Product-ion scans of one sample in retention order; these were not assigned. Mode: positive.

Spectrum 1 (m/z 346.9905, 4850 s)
m/e          abundance
=========================
179.0262     7
263.2190     8
265.0782     10
287.1120     18
291.3190     8
301.2393     21
304.2536     8
305.1228     7
329.2943     100
330.2110     16

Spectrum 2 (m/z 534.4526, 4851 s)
m/e          abundance
=========================
349.0998     14
417.3871     26
447.2652     19
453.2441     17
474.8376     51
476.1910     26
499.4420     25
516.4230     61
517.4559     100
525.6567     23

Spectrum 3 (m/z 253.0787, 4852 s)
m/e          abundance
=========================
123.0901     9
151.0211     5
168.9705     5
192.9375     53
195.0777     10
196.1510     15
207.2337     12
210.9343     100
235.1252     82
236.1286     6

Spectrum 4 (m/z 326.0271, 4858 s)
m/e          abundance
=========================
222.9942     4
223.9787     7
224.9793     76
233.0369     3
266.0060     38
266.9899     100

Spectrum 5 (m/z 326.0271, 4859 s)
m/e          abundance
=========================
97.0410      5
264.9890     8
266.0172     100
267.0316     56
268.1231     4
284.2829     5
290.3058     7
298.9072     5
308.3167     38
309.3098     23

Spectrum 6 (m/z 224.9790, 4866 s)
m/e          abundance
=========================
124.1012     11
151.0757     14
164.0764     9
168.1008     9
179.1267     16
183.0555     22
183.9150     11
197.2141     9
207.1451     100
208.2512     15

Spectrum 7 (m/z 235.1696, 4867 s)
m/e          abundance
=========================
147.0397     6
161.0926     6
175.1900     21
177.1299     16
179.1233     12
193.0251     100
194.0091     5
207.2130     7
217.2313     66
218.1343     12

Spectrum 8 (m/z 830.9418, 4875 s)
m/e          abundance
=========================
125.0000     2
184.0737     65
830.9425     100

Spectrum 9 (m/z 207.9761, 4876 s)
m/e          abundance
=========================
98.0961      1
105.9478     1
125.0679     2
148.1137     2
151.1226     2
165.9775     1
166.0867     3
166.1096     1
176.9562     1
207.9763     100

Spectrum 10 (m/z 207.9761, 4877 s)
m/e          abundance
=========================
134.0249     20
147.0547     19
148.1733     21
149.9925     25
154.1061     38
165.1450     64
166.0962     100
190.0287     95
191.0187     84
192.0017     27

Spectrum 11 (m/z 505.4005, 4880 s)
m/e          abundance
=========================
421.3037     15
443.4676     9
445.2645     38
446.2732     16
447.2618     20
469.5562     9
487.4500     100
488.3535     19
496.2239     10
497.0347     24

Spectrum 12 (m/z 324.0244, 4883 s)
m/e          abundance
=========================
165.8781     10
180.0408     10
263.9603     82
264.9610     71
265.9859     17
282.0162     7
289.2533     12
305.1875     17
306.2102     100
307.2079     19

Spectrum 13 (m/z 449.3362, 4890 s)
m/e          abundance
=========================
141.0229     50
142.1127     21
289.2538     21
290.1572     35
291.2093     29
309.3150     29
389.2426     25
391.2266     29
431.3947     100
432.5130     34

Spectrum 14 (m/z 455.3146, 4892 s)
m/e          abundance
=========================
315.1498     12
329.2933     13
367.3235     20
371.1762     22
373.0370     24
381.2688     17
395.3833     27
397.2487     32
437.4395     100
438.4317     54

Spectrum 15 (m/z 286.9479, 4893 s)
m/e          abundance
=========================
104.9922     100
124.9995     4
147.9689     3
155.9993     3
177.0677     43
205.0455     3
229.8719     3
235.2100     3

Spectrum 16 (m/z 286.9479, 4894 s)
m/e          abundance
=========================
104.9528     100
177.0912     7
213.1939     7
227.0232     22
240.1503     6
243.1732     10
251.1827     6
268.2906     11
269.3048     32
270.1792     8

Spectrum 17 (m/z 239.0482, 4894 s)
m/e          abundance
=========================
116.9680     30
117.9713     11
138.0005     65
162.0006     29
179.0272     100
180.9953     49
182.1541     13
195.0363     8
196.0396     36
197.0409     78

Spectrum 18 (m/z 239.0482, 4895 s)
m/e          abundance
=========================
123.0725     5
178.9795     100
179.9993     6
181.0953     4
182.1151     5
195.1057     4
196.1092     15
197.0660     51
221.1665     50
222.2146     9

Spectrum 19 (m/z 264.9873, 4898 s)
m/e          abundance
=========================
95.0852      2
221.9928     5
222.9772     100
223.9784     75
224.9791     23
247.2427     7
264.9875     82

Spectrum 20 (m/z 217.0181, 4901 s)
m/e          abundance
=========================
133.0777     9
155.0933     33
155.8609     6
157.0936     46
157.9151     18
173.0066     100
175.0002     8
189.0895     7
199.0594     61
200.1261     12

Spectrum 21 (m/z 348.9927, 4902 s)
m/e          abundance
=========================
170.9719     11
177.1113     13
243.2869     11
261.2235     13
289.2263     70
291.1750     20
303.3477     20
307.0726     16
331.3553     100
340.3825     15

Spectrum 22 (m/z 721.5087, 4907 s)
m/e          abundance
=========================
184.1134     34
283.2508     16
637.4279     16
645.5369     15
661.6962     26
663.5463     25
702.7589     28
703.7316     100
704.5295     24
705.3470     16

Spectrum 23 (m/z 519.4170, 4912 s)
m/e          abundance
=========================
179.0205     9
434.8107     9
435.4946     12
445.3114     13
459.3623     36
460.1694     17
461.2733     21
501.5680     100
502.5061     9
510.9401     17

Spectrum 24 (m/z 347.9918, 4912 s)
m/e          abundance
=========================
159.1698     64
194.8287     78
195.7905     81
206.2264     68
266.0099     98
271.0174     74
284.0262     81
284.0451     80
330.2029     100
330.3257     68

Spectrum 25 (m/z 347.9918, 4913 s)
m/e          abundance
=========================
263.1610     20
286.1057     18
288.2113     78
289.2300     20
290.1069     30
302.3615     25
306.1463     52
316.3358     22
330.2628     100
331.1474     28

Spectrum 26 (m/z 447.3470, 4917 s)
m/e          abundance
=========================
85.0233      19
98.9990      19
141.0106     74
148.9125     7
289.0437     100
307.1255     38
429.4040     4
431.0339     5

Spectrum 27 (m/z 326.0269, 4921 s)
m/e          abundance
=========================
265.0524     8
266.0074     100
267.0337     49
268.1517     7
281.1989     5
283.2953     8
284.2763     10
307.2456     11
308.3116     47
309.3186     17

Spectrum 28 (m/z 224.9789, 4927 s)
m/e          abundance
=========================
111.1264     10
123.1562     11
151.1201     10
165.0556     30
167.1265     12
168.1250     11
179.1455     51
183.1280     43
207.1728     100
208.2047     13

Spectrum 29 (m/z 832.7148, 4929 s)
m/e          abundance
=========================
183.9464     100
184.9058     4
355.0482     10
561.4978     4
594.6830     7
647.6483     3
747.6507     5
773.7246     9
814.7484     12
815.6486     12

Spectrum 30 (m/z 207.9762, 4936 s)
m/e          abundance
=========================
106.0811     1
151.1231     4
155.8792     1
165.0018     1
166.0874     4
190.0846     1
190.1235     2
190.1583     2
205.8872     1
207.9766     100

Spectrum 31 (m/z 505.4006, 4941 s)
m/e          abundance
=========================
151.1075     15
321.2378     11
445.2456     25
446.3167     15
447.3760     16
449.3979     16
463.4283     13
487.4998     100
488.5427     31
496.9772     50

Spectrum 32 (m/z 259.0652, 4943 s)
m/e          abundance
=========================
156.9729     42
175.0665     30
176.9888     28
189.2166     18
199.1106     26
201.1730     31
217.0817     82
223.1539     17
241.0751     100
242.0298     63

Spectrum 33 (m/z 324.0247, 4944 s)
m/e          abundance
=========================
179.9963     17
263.1871     18
264.0504     100
264.9792     75
266.0315     28
267.1045     19
282.1365     15
305.3821     20
306.2190     88
307.2113     51

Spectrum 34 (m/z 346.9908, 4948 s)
m/e          abundance
=========================
151.0550     10
162.9483     10
186.8592     15
264.1155     10
287.0394     29
289.1392     16
305.1402     23
317.2483     24
329.2519     100
330.2399     14

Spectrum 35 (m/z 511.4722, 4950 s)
m/e          abundance
=========================
311.2663     71
329.3671     49
426.2683     13
429.2098     21
451.2570     43
452.2598     14
453.3293     34
493.3600     100
494.2384     50
503.2142     49

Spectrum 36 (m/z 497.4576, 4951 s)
m/e          abundance
=========================
117.9642     76
129.0555     75
272.9658     68
325.1606     87
358.2711     72
392.9842     70
409.0600     72
418.4390     68
441.2148     100
480.1363     73

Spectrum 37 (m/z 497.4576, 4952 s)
m/e          abundance
=========================
297.2925     45
311.3381     29
329.2985     28
409.4560     28
437.2524     60
438.2627     19
439.4134     56
441.2956     21
479.4305     100
480.5331     47

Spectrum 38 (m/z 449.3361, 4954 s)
m/e          abundance
=========================
141.0366     25
142.1439     24
290.1488     49
291.2449     48
308.1838     17
309.2534     18
389.3221     30
391.2846     30
431.3514     100
432.3791     19

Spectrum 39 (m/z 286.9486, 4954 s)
m/e          abundance
=========================
92.1105      3
98.9838      3
104.9923     100
160.9768     4
173.0571     3
177.0679     42
201.0098     3
204.9564     4
210.9610     3
238.7383     3

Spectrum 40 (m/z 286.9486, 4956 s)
m/e          abundance
=========================
104.9352     100
177.2088     21
204.9525     12
225.1161     5
227.1283     14
229.0053     15
241.1520     5
243.0625     8
269.2095     51
270.2130     8

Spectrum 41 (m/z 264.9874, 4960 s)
m/e          abundance
=========================
95.0855      2
97.1010      2
221.9931     5
222.9774     100
223.9786     74
224.9793     23
247.2427     7
264.9877     79

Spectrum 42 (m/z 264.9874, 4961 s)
m/e          abundance
=========================
135.1321     10
149.1023     8
151.0625     8
163.1959     7
177.1520     5
205.1059     7
223.1631     7
237.1017     8
246.1783     5
247.2168     100

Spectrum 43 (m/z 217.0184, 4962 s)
m/e          abundance
=========================
111.1468     10
155.0420     61
157.0932     71
157.8910     10
159.0789     15
161.0454     6
171.1008     10
173.1845     70
182.0113     13
199.1384     100

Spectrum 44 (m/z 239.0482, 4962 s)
m/e          abundance
=========================
116.9681     27
117.9715     10
138.0007     63
162.0008     31
179.0275     100
180.9955     44
182.1544     15
195.0363     7
196.0401     30
197.0413     71

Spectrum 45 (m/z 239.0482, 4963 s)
m/e          abundance
=========================
133.0509     8
178.0985     5
178.9322     100
181.1534     8
182.1241     6
193.1032     11
196.0620     22
196.9927     51
221.0679     35
222.1530     8

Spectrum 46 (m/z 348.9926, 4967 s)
m/e          abundance
=========================
109.1016     100
139.9053     67
155.1253     65
190.0917     68
210.2597     65
211.2065     88
229.9196     71
258.0313     65
288.9853     98
331.1509     66

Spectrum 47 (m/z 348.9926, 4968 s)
m/e          abundance
=========================
177.0300     12
187.0705     8
203.0974     8
267.1380     12
289.0770     25
291.0880     13
307.1094     17
330.1581     6
331.2933     100
332.2253     14

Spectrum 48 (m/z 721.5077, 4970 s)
m/e          abundance
=========================
183.9975     34
563.4893     20
636.4443     28
661.5479     43
662.2823     43
663.5527     43
685.6063     24
686.9183     31
703.7644     100
704.5805     21

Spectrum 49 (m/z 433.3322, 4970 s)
m/e          abundance
=========================
98.9841      100
137.9511     3
149.0235     46
186.9965     7
196.0187     3
208.9528     20
210.9506     25
227.0369     4
339.1925     3
355.2255     4

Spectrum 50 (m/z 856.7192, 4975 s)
m/e          abundance
=========================
184.0631     100
600.7115     10
771.9131     5
779.6776     6
782.9510     9
796.7906     17
797.8117     35
798.6199     5
839.0433     20
839.8866     7

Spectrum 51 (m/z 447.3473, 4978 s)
m/e          abundance
=========================
83.0432      2
85.0328      23
99.0854      18
141.0190     76
148.9238     7
287.7000     4
289.0797     100
307.1765     33
429.3514     4
431.2273     2

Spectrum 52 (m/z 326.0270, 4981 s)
m/e          abundance
=========================
222.9943     4
223.9786     7
224.9793     78
233.0368     3
266.0060     36
266.9900     100

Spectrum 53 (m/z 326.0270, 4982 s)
m/e          abundance
=========================
137.0208     5
241.1570     4
264.3158     4
265.2054     8
266.0140     100
267.0350     46
268.0085     9
269.1979     5
308.3218     46
309.2577     21

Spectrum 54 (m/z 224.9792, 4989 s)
m/e          abundance
=========================
123.0514     5
124.1495     8
133.1317     5
151.0551     12
164.9701     6
179.0143     15
183.1309     9
197.1611     6
207.1832     100
208.1134     13

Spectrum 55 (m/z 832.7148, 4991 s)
m/e          abundance
=========================
183.9885     100
184.8849     4
355.2156     12
576.8495     5
594.6944     6
747.8064     6
772.6854     6
773.6732     8
814.7166     16
815.7818     8

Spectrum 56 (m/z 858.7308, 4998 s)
m/e          abundance
=========================
184.0280     100
504.4705     4
594.5330     3
631.6927     3
773.5943     3
798.7170     10
799.7077     8
814.5786     3
840.8290     17
841.8260     3

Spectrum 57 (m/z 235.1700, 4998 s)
m/e          abundance
=========================
108.9257     1
114.9525     5
116.9684     1
130.9844     1
132.9631     8
156.9996     8
175.0106     1
179.1070     12
193.0207     22
235.1696     100

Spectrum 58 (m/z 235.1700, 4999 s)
m/e          abundance
=========================
111.0749     4
121.0448     4
157.1416     4
175.0734     10
176.0983     4
179.1160     22
193.0081     100
194.1962     4
217.2280     35
218.1877     8

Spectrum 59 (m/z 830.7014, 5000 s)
m/e          abundance
=========================
184.0318     100
574.8696     4
578.9454     5
668.9076     4
689.8218     25
745.8046     8
771.5042     11
772.4762     7
812.8238     23
813.6644     7

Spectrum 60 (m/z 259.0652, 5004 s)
m/e          abundance
=========================
121.0556     10
156.8090     13
161.1411     16
173.0599     11
185.0650     9
186.9816     13
199.1904     30
217.0870     51
241.1581     100
242.2813     16

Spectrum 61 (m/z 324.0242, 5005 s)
m/e          abundance
=========================
180.0779     10
211.2712     8
224.2690     12
264.0737     98
265.0213     100
266.1575     26
279.2953     8
282.1632     12
306.3190     70
307.2957     25

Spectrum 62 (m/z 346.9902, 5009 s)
m/e          abundance
=========================
151.0898     13
209.0779     14
222.1643     11
264.9021     25
287.1778     19
288.1805     10
289.1566     23
319.3810     10
328.6517     26
329.3122     100

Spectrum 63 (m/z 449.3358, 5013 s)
m/e          abundance
=========================
141.1056     34
142.0837     18
289.3586     18
290.1152     26
291.1904     52
375.2806     10
389.3058     27
413.3011     13
431.3450     100
432.2390     28

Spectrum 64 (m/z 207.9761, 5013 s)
m/e          abundance
=========================
151.1252     1
156.8739     1
158.9968     1
166.0867     5
166.9442     1
190.1228     3
202.0984     1
207.9765     100

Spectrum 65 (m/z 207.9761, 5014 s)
m/e          abundance
=========================
116.0572     29
148.0018     7
149.1801     7
163.1341     18
165.0620     21
166.1566     53
166.9021     65
181.1927     8
190.1606     100
191.1853     71

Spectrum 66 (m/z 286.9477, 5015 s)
m/e          abundance
=========================
104.9922     100
160.9783     3
177.0678     24
200.0419     2
204.9576     6
256.0253     2

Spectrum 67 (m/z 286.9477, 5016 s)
m/e          abundance
=========================
104.9939     100
177.1447     13
183.0532     9
213.1590     14
227.0755     22
228.0139     10
244.1242     17
245.2082     10
268.2542     9
269.1838     44

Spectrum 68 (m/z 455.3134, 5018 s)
m/e          abundance
=========================
325.2627     15
371.2764     24
373.1315     23
381.3228     18
395.1912     22
397.2340     24
419.3500     19
437.3625     100
438.4538     39
447.0551     23

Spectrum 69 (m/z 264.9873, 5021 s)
m/e          abundance
=========================
95.0852      2
97.1010      2
109.1011     2
221.9932     4
222.9772     100
223.9784     74
224.9792     23
247.2427     8
264.9875     83

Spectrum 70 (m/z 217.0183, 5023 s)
m/e          abundance
=========================
111.1009     15
129.1704     10
147.0746     14
155.0243     70
157.1540     79
158.0836     18
159.0243     10
173.1998     100
175.2048     13
199.1267     95

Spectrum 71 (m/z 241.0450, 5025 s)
m/e          abundance
=========================
139.9687     31
139.9977     70
158.0080     8
163.9689     26
163.9977     29
180.9951     16
181.0242     44
181.9794     100
182.0087     9
182.9922     39

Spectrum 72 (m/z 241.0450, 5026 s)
m/e          abundance
=========================
138.9767     3
180.9511     100
181.9348     82
183.0157     19
195.0937     8
199.0648     13
205.1660     9
213.1142     3
223.1375     48
224.2002     6

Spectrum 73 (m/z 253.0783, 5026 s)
m/e          abundance
=========================
108.9264     41
116.9679     35
126.9374     11
132.9636     13
150.9558     9
168.9843     100
193.0034     22
196.1700     41
211.0310     16
235.2204     9

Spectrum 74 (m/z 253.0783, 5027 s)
m/e          abundance
=========================
139.0533     8
169.0551     15
179.1855     8
193.0046     72
195.1042     9
196.2111     10
207.1848     8
210.9397     100
217.1862     25
235.1709     76

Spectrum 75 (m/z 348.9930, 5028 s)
m/e          abundance
=========================
99.9259      43
104.9922     49
109.1000     47
113.9108     37
177.7826     39
206.7739     37
227.1318     42
259.0491     38
288.9844     100
336.2184     39

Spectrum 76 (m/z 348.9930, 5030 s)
m/e          abundance
=========================
209.1406     12
261.2270     12
267.0189     13
267.7325     12
289.2251     25
291.0789     29
306.9593     16
313.3437     19
331.3049     100
340.3292     24

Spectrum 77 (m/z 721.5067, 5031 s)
m/e          abundance
=========================
184.0638     31
578.9065     23
597.6260     27
661.5524     40
662.8715     24
663.5530     26
702.7602     32
703.7697     100
704.5891     32
705.8069     25

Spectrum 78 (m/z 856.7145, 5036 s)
m/e          abundance
=========================
183.9724     100
599.7576     18
600.6820     18
602.0186     13
771.5257     10
772.4529     9
796.7117     31
797.7212     94
799.0567     13
839.0328     27

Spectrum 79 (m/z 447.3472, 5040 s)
m/e          abundance
=========================
85.0424      19
99.0584      19
141.0468     78
148.9380     5
287.7689     2
289.1888     100
307.1931     36
429.4387     3
431.2153     2

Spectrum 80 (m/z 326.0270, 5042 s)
m/e          abundance
=========================
222.9941     4
223.9786     7
224.9794     75
233.0367     3
266.0060     36
266.9900     100

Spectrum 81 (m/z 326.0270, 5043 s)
m/e          abundance
=========================
183.1208     5
264.1203     5
265.0936     8
266.0316     100
266.9818     38
268.0893     6
283.9821     11
307.2420     6
308.2008     46
309.2164     16

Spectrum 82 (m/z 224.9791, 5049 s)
m/e          abundance
=========================
122.9974     10
151.1837     9
154.1260     10
165.1600     21
167.0591     10
179.0593     28
183.0773     13
197.1609     10
207.1174     100
208.0258     18

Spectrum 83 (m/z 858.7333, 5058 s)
m/e          abundance
=========================
183.9388     100
184.9298     2
478.3916     3
574.7610     3
594.5366     4
771.5533     2
798.6397     7
800.8700     4
824.0065     6
840.9738     7

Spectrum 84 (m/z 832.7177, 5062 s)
m/e          abundance
=========================
183.9775     100
355.0989     18
429.0461     6
747.8063     7
772.8199     9
773.6588     10
788.7375     5
815.0725     23
815.8414     14
823.5385     6

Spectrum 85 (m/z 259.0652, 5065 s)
m/e          abundance
=========================
90.0676      8
173.9698     8
177.1185     12
197.1867     13
203.0440     11
215.1511     24
216.9823     100
231.2371     26
241.1629     81
242.0251     23

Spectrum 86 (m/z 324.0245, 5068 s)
m/e          abundance
=========================
180.0472     17
238.9336     16
263.9107     100
264.9565     97
266.1024     20
282.1248     16
283.1400     11
305.2703     23
306.2108     100
307.1295     35

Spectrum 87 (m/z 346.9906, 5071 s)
m/e          abundance
=========================
97.0981      14
135.0838     14
149.0915     33
187.1146     39
203.1353     12
264.9991     12
287.1758     43
291.2191     12
329.2979     100
330.1248     21

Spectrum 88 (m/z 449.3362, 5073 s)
m/e          abundance
=========================
140.9792     22
142.1506     22
289.1257     22
290.1212     38
291.1189     56
309.3110     21
389.3012     34
391.2030     21
431.3584     100
432.3131     20

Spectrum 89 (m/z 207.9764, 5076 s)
m/e          abundance
=========================
98.0967      2
101.9358     1
113.9041     1
151.1234     2
165.9778     1
166.0859     4
177.9902     1
190.1232     2
207.9765     100

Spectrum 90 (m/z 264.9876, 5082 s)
m/e          abundance
=========================
109.1013     2
221.9931     5
222.9773     100
223.9785     74
224.9793     24
247.2427     7
264.9876     82

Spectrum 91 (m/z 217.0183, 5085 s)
m/e          abundance
=========================
111.0365     7
146.9762     16
155.0828     61
156.0641     10
157.0661     53
157.9898     18
173.0929     45
175.0001     8
181.8528     9
199.0636     100

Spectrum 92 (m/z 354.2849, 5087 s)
m/e          abundance
=========================
103.0114     100
175.0343     70
267.0106     4
292.2603     4
295.2003     4
296.1949     10
312.0766     5
319.3821     4
336.3611     33
337.3447     41

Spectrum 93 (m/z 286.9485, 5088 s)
m/e          abundance
=========================
104.9924     100
177.0681     26
204.9576     4
211.7829     2

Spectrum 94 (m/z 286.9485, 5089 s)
m/e          abundance
=========================
104.9390     100
149.0608     8
175.0617     10
177.0853     29
204.9160     15
227.1900     15
228.1554     12
245.1512     24
246.0816     11
269.3257     61

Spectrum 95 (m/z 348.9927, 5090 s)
m/e          abundance
=========================
92.1247      43
109.1017     56
158.0817     41
205.9586     44
264.1584     51
264.2140     54
274.2010     51
274.9509     46
288.9825     100
339.8817     43

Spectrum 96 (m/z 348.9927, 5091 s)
m/e          abundance
=========================
148.9694     12
195.2066     10
243.1863     10
247.2584     11
267.0132     11
289.1726     31
291.2312     21
305.2512     14
307.2617     19
331.3229     100

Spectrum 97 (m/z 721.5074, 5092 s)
m/e          abundance
=========================
184.0556     34
455.4066     21
580.2308     23
645.4393     32
661.6951     66
663.7471     44
689.7020     24
702.7778     26
703.6518     100
704.6912     37

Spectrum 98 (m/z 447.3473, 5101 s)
m/e          abundance
=========================
85.0513      23
99.0569      16
141.0331     81
148.9860     7
287.7003     3
289.0776     100
307.1777     37
429.4194     4
431.2048     3

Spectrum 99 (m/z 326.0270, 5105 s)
m/e          abundance
=========================
182.1260     6
241.0992     10
265.1341     7
266.0067     100
267.0584     52
284.2883     6
290.2748     10
307.2786     7
308.3100     45
309.2641     14

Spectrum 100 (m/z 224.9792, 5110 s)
m/e          abundance
=========================
95.0754      6
137.1079     6
164.9120     23
169.1379     8
179.1494     21
182.1554     7
183.0810     15
184.0534     11
207.1338     100
208.1420     21

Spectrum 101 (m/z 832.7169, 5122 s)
m/e          abundance
=========================
183.9635     100
267.0708     4
355.1289     7
633.7570     4
747.6949     5
754.4008     5
773.5916     16
797.6343     5
814.5771     14
815.7247     17

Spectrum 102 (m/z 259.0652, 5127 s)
m/e          abundance
=========================
123.0986     19
156.9753     45
159.1443     13
171.0941     12
175.0865     14
177.0271     16
199.1562     25
217.0802     86
241.0815     100
242.2035     28

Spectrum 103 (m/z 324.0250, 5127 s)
m/e          abundance
=========================
222.9773     18
264.0037     45
264.9877     100
265.9902     6

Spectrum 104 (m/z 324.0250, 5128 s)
m/e          abundance
=========================
181.1112     9
209.1844     10
262.3167     9
264.1068     66
264.9778     100
266.0477     27
267.1514     8
282.1351     21
289.0693     12
307.2625     20

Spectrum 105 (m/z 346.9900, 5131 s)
m/e          abundance
=========================
174.0619     7
182.9638     7
262.0112     7
265.0417     25
287.0382     12
289.1254     15
305.0850     8
315.2451     17
329.2191     100
330.0856     7

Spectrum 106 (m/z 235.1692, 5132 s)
m/e          abundance
=========================
151.0846     4
153.0657     6
175.1495     6
177.2203     6
179.0381     19
189.1411     6
192.9664     100
194.1854     8
217.1104     32
218.1306     4

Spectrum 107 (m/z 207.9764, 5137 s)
m/e          abundance
=========================
125.1062     1
148.1125     2
156.1727     1
163.9758     1
166.0869     4
207.9764     100

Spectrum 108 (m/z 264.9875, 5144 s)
m/e          abundance
=========================
221.9932     4
222.9772     100
223.9784     76
224.9792     24
247.2422     6
264.9875     81

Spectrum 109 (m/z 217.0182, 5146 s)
m/e          abundance
=========================
128.9240     11
130.0026     12
155.1206     93
157.0923     46
157.9902     19
173.1028     96
175.0923     18
189.0831     18
199.1324     100
200.0390     13

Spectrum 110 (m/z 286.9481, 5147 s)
m/e          abundance
=========================
104.9922     100
156.8420     3
177.0680     36
200.2158     2
204.9556     3
205.0462     3
219.1505     3
224.9668     6

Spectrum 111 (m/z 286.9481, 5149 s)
m/e          abundance
=========================
104.9492     100
177.0177     14
204.9827     7
211.0721     7
227.1422     7
228.9823     13
244.0945     11
245.0335     12
268.1620     20
269.1997     55

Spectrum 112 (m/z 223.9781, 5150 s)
m/e          abundance
=========================
110.0752     24
124.0990     49
128.0500     18
148.0461     29
164.0338     99
182.0549     39
183.0558     19
193.1025     31
206.1277     100
207.1978     60

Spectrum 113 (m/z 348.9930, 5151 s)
m/e          abundance
=========================
90.0245      51
104.9919     100
195.0203     47
200.0849     47
275.9037     48
282.6977     44
288.9843     91
346.9465     46

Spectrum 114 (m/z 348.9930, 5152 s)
m/e          abundance
=========================
149.1114     13
209.0968     12
263.7046     11
267.0535     33
279.1845     11
289.1703     27
291.2084     10
307.0168     31
331.3202     100
332.2861     20

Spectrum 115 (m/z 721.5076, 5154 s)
m/e          abundance
=========================
184.0482     31
597.5425     25
660.8179     18
661.6367     37
663.5060     20
679.6671     17
685.8022     17
702.9416     29
703.7471     100
704.7056     23

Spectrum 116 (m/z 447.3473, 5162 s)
m/e          abundance
=========================
83.0308      2
85.0505      20
99.0507      17
141.0705     84
148.9722     8
288.0204     3
289.1698     100
307.1889     34
429.4788     4
431.2057     4

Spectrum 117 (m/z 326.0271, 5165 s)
m/e          abundance
=========================
153.0702     2
222.9943     4
223.9786     7
224.9793     75
233.0373     3
266.0060     37
266.9899     100

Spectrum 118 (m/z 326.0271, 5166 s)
m/e          abundance
=========================
252.2741     7
265.9763     100
267.0211     58
268.2603     7
284.3198     6
285.0922     4
290.0168     4
307.3503     6
308.2479     41
309.2475     13

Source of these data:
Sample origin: Homo sapiens
Acquired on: LTQ Orbitrap Velos
Preparation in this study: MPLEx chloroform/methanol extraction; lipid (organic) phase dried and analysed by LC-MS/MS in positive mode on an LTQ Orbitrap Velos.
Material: Calu-3 2B4 cells
Method: lipidomics, positive mode
Treatment: mock infection
Time: 12 hours
Project: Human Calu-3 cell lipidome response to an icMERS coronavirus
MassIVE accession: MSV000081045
